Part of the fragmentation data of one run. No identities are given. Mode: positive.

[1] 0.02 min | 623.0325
• 623.0315 94
• 559.0265 5
• 558.0214 32
• 541.0068 13
• 540.0063 100
• 478.9878 5
• 477.9870 40
• 475.9918 22
• 457.9860 6
• 455.9844 22
• 415.9707 12
• 413.9785 19
• 411.9794 5
• 395.9693 7
• 393.9691 25
• 353.9585 6
• 351.9626 9
• 331.9535 11
• 290.9271 5
• 289.9464 6
• 287.9512 6
• 269.9382 5
• 125.9919 4

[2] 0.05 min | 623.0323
• 623.0297 94
• 558.0147 33
• 541.0090 12
• 540.0060 100
• 539.8810 5
• 477.9874 37
• 475.9954 16
• 457.9823 7
• 455.9883 21
• 415.9728 18
• 413.9797 16
• 395.9679 6
• 393.9703 23
• 354.9418 4
• 353.9547 4
• 351.9555 8
• 331.9541 12
• 329.9559 5
• 311.9496 4
• 291.9340 5
• 290.9324 6
• 289.9492 5
• 287.9425 4

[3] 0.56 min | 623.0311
• 623.0321 95
• 559.0237 4
• 558.0201 36
• 541.0144 17
• 540.0069 100
• 539.8412 4
• 496.0013 6
• 494.0067 4
• 478.9840 8
• 477.9902 40
• 475.9965 30
• 457.9785 8
• 455.9823 20
• 415.9717 12
• 413.9759 21
• 395.9736 6
• 393.9694 32
• 391.9785 4
• 353.9539 10
• 351.9616 11
• 349.9637 6
• 333.9480 6
• 332.9487 5
• 331.9562 18
• 311.9489 7
• 309.9517 7
• 291.9373 9
• 290.9329 8
• 289.9472 14
• 287.9456 9
• 274.9316 5
• 269.9297 8
• 267.9390 4
• 247.9368 5
• 204.9756 4
• 125.9910 5

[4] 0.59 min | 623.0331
• 623.0352 91
• 559.0107 4
• 558.0176 40
• 541.0093 13
• 540.0061 100
• 478.9920 7
• 477.9865 29
• 475.9895 26
• 457.9747 7
• 455.9859 22
• 415.9706 15
• 413.9776 12
• 411.9820 5
• 393.9671 30
• 391.9733 4
• 373.9614 6
• 371.9701 5
• 353.9560 5
• 351.9615 9
• 333.9434 5
• 331.9526 17
• 329.9543 5
• 311.9539 5
• 309.9570 4
• 291.9413 6
• 290.9242 6
• 289.9458 11
• 287.9475 8
• 274.9369 6
• 269.9417 4
• 204.9779 6

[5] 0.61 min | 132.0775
• 130.0672 100
• 128.0523 10
• 104.0487 5
• 103.0560 37
• 102.9645 4

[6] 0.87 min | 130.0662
• 130.0670 100
• 103.0571 24

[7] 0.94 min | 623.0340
• 623.0333 95
• 559.0186 6
• 558.0151 34
• 541.0114 17
• 540.0060 100
• 478.9894 6
• 477.9894 43
• 475.9900 22
• 457.9890 7
• 455.9859 25
• 415.9726 15
• 413.9776 18
• 395.9695 7
• 393.9713 30
• 391.9734 5
• 373.9646 5
• 353.9512 7
• 352.9395 5
• 351.9579 6
• 333.9496 5
• 331.9536 11
• 329.9582 7
• 309.9576 4
• 291.9386 7
• 290.9279 5
• 289.9442 13
• 287.9482 9
• 269.9356 6
• 247.9295 5
• 245.9382 5
• 204.9754 4
• 125.9937 6

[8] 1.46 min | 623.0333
• 623.0328 100
• 558.0148 37
• 541.0123 12
• 540.0060 95
• 478.9819 6
• 477.9894 37
• 476.9950 4
• 475.9946 24
• 457.9814 8
• 455.9855 22
• 415.9742 19
• 413.9755 15
• 411.9753 4
• 395.9643 4
• 393.9714 23
• 391.9718 4
• 353.9531 6
• 351.9583 10
• 331.9514 12
• 329.9557 5
• 311.9529 4
• 289.9381 5
• 287.9442 5
• 269.9342 6
• 245.9357 5
• 125.9932 5

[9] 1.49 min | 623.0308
• 623.0311 78
• 559.0092 5
• 558.0160 32
• 541.0070 11
• 540.0053 100
• 478.9913 4
• 477.9889 41
• 475.9936 22
• 457.9805 7
• 455.9882 20
• 416.9591 4
• 415.9719 13
• 413.9715 16
• 393.9688 22
• 373.9628 5
• 351.9556 10
• 333.9501 4
• 331.9513 11
• 329.9562 5
• 311.9486 4
• 291.9362 5
• 290.9179 5
• 289.9443 9
• 287.9475 5
• 269.9371 6
• 125.9929 5

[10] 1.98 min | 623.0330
• 623.0325 87
• 559.0069 4
• 558.0149 32
• 541.0101 13
• 540.0069 100
• 478.9770 5
• 477.9909 34
• 475.9927 26
• 457.9862 7
• 455.9863 21
• 416.9611 6
• 415.9723 14
• 413.9754 14
• 395.9635 5
• 393.9683 30
• 373.9595 5
• 353.9548 4
• 351.9610 10
• 331.9524 15
• 329.9567 7
• 311.9500 5
• 309.9477 4
• 291.9424 4
• 289.9453 8
• 287.9438 6
• 274.9348 4
• 247.9368 4
• 245.9392 5
• 204.9737 5
• 125.9940 4

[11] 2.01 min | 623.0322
• 623.0298 86
• 558.0175 34
• 541.0082 12
• 540.0059 100
• 478.9791 5
• 477.9913 38
• 475.9908 26
• 457.9889 7
• 455.9873 23
• 415.9718 17
• 413.9774 15
• 411.9805 4
• 395.9655 5
• 393.9706 27
• 373.9659 5
• 371.9627 5
• 353.9547 5
• 352.9442 4
• 351.9616 6
• 333.9516 6
• 331.9496 17
• 329.9564 5
• 309.9539 4
• 291.9376 6
• 290.9311 4
• 289.9418 6
• 287.9434 9
• 269.9350 5

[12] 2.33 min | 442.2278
• 322.1160 5
• 312.1559 6
• 297.1133 5
• 296.1109 5
• 295.1261 39
• 295.0367 6
• 294.1518 7
• 284.1569 11
• 280.1292 10
• 265.1479 5
• 263.1236 4
• 254.1212 8
• 253.1181 7
• 252.1292 4
• 252.1058 5
• 251.0826 5
• 229.1527 10
• 228.0960 6
• 225.1173 10
• 225.0944 4
• 221.0814 5
• 216.1465 13
• 215.1395 100
• 212.1644 4
• 196.0693 6
• 184.1105 7
• 169.1284 6
• 167.0818 11
• 165.0646 5
• 144.1043 4
• 139.0900 7
• 136.0677 4
• 116.0766 5
• 111.0274 5
• 110.0767 5
• 110.0232 6

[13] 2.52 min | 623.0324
• 623.0311 92
• 559.0178 5
• 558.0173 34
• 541.0039 13
• 540.0059 100
• 477.9907 45
• 475.9950 22
• 457.9849 11
• 455.9867 22
• 415.9702 16
• 413.9752 14
• 395.9693 6
• 393.9715 28
• 373.9633 7
• 353.9554 7
• 351.9575 8
• 349.9607 5
• 331.9525 16
• 329.9608 4
• 291.9322 5
• 290.9281 6
• 289.9452 6
• 287.9465 6
• 269.9456 5
• 245.9385 5
• 204.9796 5

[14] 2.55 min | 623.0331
• 623.0321 92
• 559.0173 7
• 558.0183 31
• 541.0023 14
• 540.0072 100
• 539.8858 5
• 478.9861 7
• 477.9884 37
• 475.9971 25
• 457.9879 6
• 455.9842 19
• 415.9677 13
• 413.9761 14
• 411.9817 5
• 393.9676 22
• 373.9575 5
• 353.9518 7
• 352.9516 5
• 351.9608 12
• 331.9520 12
• 329.9537 6
• 309.9536 4
• 301.0747 4
• 291.9372 5
• 290.9246 4
• 289.9459 9
• 287.9474 6
• 269.9395 4
• 125.9959 5

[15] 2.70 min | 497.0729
• 336.0230 7
• 335.0237 24
• 256.0698 11
• 255.0658 100
• 255.0203 8

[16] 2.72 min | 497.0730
• 495.2390 6
• 335.0082 18
• 324.1706 5
• 286.1764 4
• 268.1114 5
• 256.2335 4
• 256.0723 25
• 255.0661 100
• 255.0110 8
• 254.0753 7
• 215.1398 5
• 214.1114 5
• 203.1055 4
• 197.0897 7
• 187.1095 8
• 182.1218 5
• 169.0412 5
• 165.0760 4
• 162.0609 4
• 157.0687 6
• 145.0215 5
• 137.0179 4
• 131.0582 4
• 128.0732 4

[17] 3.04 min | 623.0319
• 623.0322 90
• 559.0214 7
• 558.0139 38
• 541.0073 12
• 540.0030 100
• 478.9923 6
• 477.9886 40
• 475.9882 23
• 457.9811 8
• 455.9850 22
• 415.9722 16
• 413.9781 13
• 395.9733 6
• 393.9708 25
• 391.9701 5
• 373.9448 5
• 353.9573 7
• 352.9452 4
• 351.9585 9
• 349.9543 4
• 333.9518 7
• 331.9517 14
• 329.9555 6
• 311.9460 5
• 291.9371 5
• 289.9452 13
• 287.9447 8
• 274.9308 5
• 269.9362 5
• 204.9721 4
• 125.9943 6

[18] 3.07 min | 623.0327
• 623.0323 92
• 559.0140 5
• 558.0160 37
• 541.0026 13
• 540.0040 100
• 478.9906 7
• 477.9883 42
• 475.9915 21
• 457.9833 9
• 455.9856 22
• 415.9700 13
• 413.9770 17
• 395.9653 6
• 393.9689 24
• 353.9496 4
• 351.9566 13
• 331.9536 11
• 329.9584 5
• 291.9380 5
• 290.9311 6
• 289.9437 9
• 287.9474 5
• 269.9414 5
• 204.9738 5
• 125.9907 5

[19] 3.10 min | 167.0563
• 152.0272 44
• 151.0245 100
• 134.0181 30
• 133.0134 87
• 124.0858 36
• 120.9870 31
• 115.0544 28
• 114.9450 28
• 103.0551 28
• 97.0435 38

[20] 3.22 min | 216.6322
• 214.1317 6
• 211.1548 5
• 206.0258 4
• 198.1063 10
• 197.1051 100
• 188.0377 6
• 186.1394 4
• 185.0946 4
• 183.1474 5
• 181.0855 6
• 175.1190 10
• 175.0837 6
• 174.9870 6
• 169.0992 9
• 167.0911 7
• 167.0243 9
• 156.1124 5
• 156.0750 8
• 155.0785 8
• 154.1369 4
• 145.0872 6
• 140.0745 6
• 139.0912 4
• 138.0944 6
• 138.0575 12
• 136.0795 6
• 130.0883 4
• 129.0941 4
• 127.0944 6
• 119.0026 6
• 115.0894 5
• 114.0611 9
• 112.0888 8
• 110.0728 25
• 110.0545 5
• 104.0696 5

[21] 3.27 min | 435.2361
• 272.0638 21
• 271.0599 100
• 244.1676 5
• 231.0963 7
• 203.1034 14

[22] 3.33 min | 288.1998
• 272.1788 12
• 271.1782 38
• 270.1765 14
• 268.1655 11
• 258.1519 10
• 254.1452 10
• 240.1371 14
• 229.1613 55
• 225.1726 15
• 215.1402 45
• 208.1470 12
• 197.0488 11
• 193.0960 11
• 185.1036 13
• 181.1346 12
• 179.1120 12
• 176.1194 16
• 175.1205 78
• 166.1249 14
• 158.0903 17
• 157.0787 12
• 152.0423 13
• 141.1002 10
• 141.0800 11
• 140.0807 20
• 136.0804 18
• 129.1039 57
• 119.0565 11
• 116.0733 23
• 115.0661 12
• 114.0669 100
• 113.0854 11
• 112.0880 30
• 112.0456 13
• 102.0556 13
• 98.0620 11

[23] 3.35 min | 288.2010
• 288.2004 100
• 272.1774 7
• 271.1797 32
• 270.1860 10
• 268.1711 8
• 254.1492 16
• 229.1576 32
• 228.1677 11
• 228.1329 8
• 227.1374 8
• 225.1630 14
• 215.1370 26
• 212.1274 24
• 208.1487 13
• 207.1262 7
• 182.1085 7
• 176.1211 18
• 175.1208 83
• 174.0856 10
• 169.1301 8
• 166.1280 9
• 158.0962 15
• 157.1102 8
• 157.0908 10
• 156.1014 8
• 156.0781 7
• 152.0507 10
• 141.1022 11
• 130.1003 8
• 129.1032 17
• 116.0724 19
• 115.0883 9
• 114.0684 55
• 112.0878 30
• 98.0617 15
• 95.0677 7

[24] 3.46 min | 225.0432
• 225.0439 100
• 214.9931 1
• 213.0719 2
• 210.9869 2
• 210.0122 2
• 209.1050 2
• 209.0176 5
• 207.0351 6
• 203.0689 2
• 192.9802 2
• 191.1175 2
• 191.0045 2
• 190.0831 1
• 189.0207 2
• 185.0718 8
• 185.0348 1
• 181.1023 1
• 176.0886 2
• 170.0462 1
• 169.1083 1
• 169.0299 3
• 168.0622 2
• 167.0591 9
• 167.0360 2
• 165.1102 1
• 159.0835 1
• 156.0741 2
• 141.0668 2
• 140.0800 2
• 140.0522 2
• 139.1215 1
• 138.1285 2
• 129.0914 2
• 113.0617 1
• 112.0883 3
• 108.0845 1

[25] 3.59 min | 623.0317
• 623.0330 92
• 559.0249 5
• 558.0167 36
• 541.0041 10
• 540.0061 100
• 539.8928 6
• 478.9886 5
• 477.9916 37
• 475.9947 27
• 457.9813 4
• 455.9872 19
• 415.9733 15
• 414.9629 4
• 413.9755 14
• 395.9662 5
• 393.9697 21
• 373.9642 4
• 353.9564 5
• 351.9587 8
• 331.9542 13
• 329.9613 5
• 309.9384 5
• 289.9395 6
• 204.9781 4
• 129.1030 4

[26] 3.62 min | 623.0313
• 623.0316 86
• 559.0174 5
• 558.0155 38
• 541.0078 15
• 540.0056 100
• 478.9845 6
• 477.9893 39
• 475.9939 27
• 457.9836 7
• 455.9879 20
• 416.9645 5
• 415.9732 15
• 413.9792 16
• 393.9692 24
• 391.9727 4
• 373.9640 5
• 371.9705 5
• 353.9564 5
• 351.9584 11
• 333.9525 5
• 331.9527 14
• 329.9527 4
• 311.9446 5
• 291.9385 4
• 290.9254 5
• 289.9485 9
• 287.9451 6
• 269.9348 6

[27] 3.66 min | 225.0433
• 225.0422 100
• 214.9846 8
• 209.0126 10
• 208.1701 5
• 208.0416 8
• 207.0258 6
• 202.1256 6
• 190.9984 5
• 182.1578 6
• 181.1572 7
• 179.1581 5
• 169.0191 7
• 164.1027 6
• 154.1672 6
• 139.1342 6
• 139.1182 6
• 139.0874 8
• 130.0722 6
• 129.0425 5
• 123.1014 7
• 120.0785 6
• 114.0901 5
• 111.0514 6
• 111.0265 6
• 108.0731 7
• 103.0567 7

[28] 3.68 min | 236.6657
• 229.1384 7
• 228.1455 33
• 226.1205 4
• 225.1682 7
• 219.2046 4
• 212.1230 20
• 211.1167 100
• 194.0903 5
• 186.1019 5
• 185.1035 18
• 183.1472 6
• 175.1095 9
• 169.1003 14
• 157.1073 6
• 152.0735 16
• 148.0718 4
• 138.0676 7
• 136.0787 5
• 129.1040 15
• 115.0894 9
• 114.0558 6
• 112.0908 4

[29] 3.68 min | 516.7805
• 496.1828 6
• 478.2561 6
• 460.2582 9
• 362.2009 7
• 353.2461 7
• 345.1784 7
• 344.1383 18
• 335.2371 8
• 331.1480 7
• 263.1339 16
• 261.1367 7
• 240.1339 21
• 239.1532 8
• 234.1478 14
• 229.1553 6
• 229.1216 15
• 226.1499 6
• 217.1212 6
• 217.0914 7
• 215.1368 21
• 209.1327 7
• 208.0673 8
• 201.1223 13
• 188.1511 10
• 187.1439 100
• 187.1111 24
• 185.1626 6
• 183.1421 8
• 183.1138 7
• 166.0913 6
• 151.1106 6
• 136.0755 9
• 132.0770 6
• 129.1036 38
• 120.0843 9
• 110.0741 10

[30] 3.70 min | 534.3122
• 478.2379 43
• 461.2502 27
• 460.2469 67
• 455.2747 19
• 454.2786 94
• 411.2650 20
• 410.2637 64
• 375.1702 25
• 374.2384 32
• 353.2465 26
• 336.2356 47
• 335.2357 100
• 317.2219 28
• 283.1887 19
• 258.1049 26
• 253.1534 34
• 229.1648 25
• 228.1704 26
• 227.1314 28
• 217.1586 47
• 215.1270 25
• 212.1043 30
• 211.1529 54
• 208.0635 36
• 203.2203 22
• 197.1304 25
• 189.0878 42
• 187.0771 22
• 186.1263 26
• 171.1104 24
• 161.0895 36
• 159.1134 33
• 141.1069 19
• 129.1030 69
• 126.0238 25
• 120.0821 49

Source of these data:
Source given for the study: animalia
Mass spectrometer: maXis
Preparation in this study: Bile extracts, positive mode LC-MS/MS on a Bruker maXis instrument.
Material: bile
Method: positive mode LC-MS/MS, maXis
Project: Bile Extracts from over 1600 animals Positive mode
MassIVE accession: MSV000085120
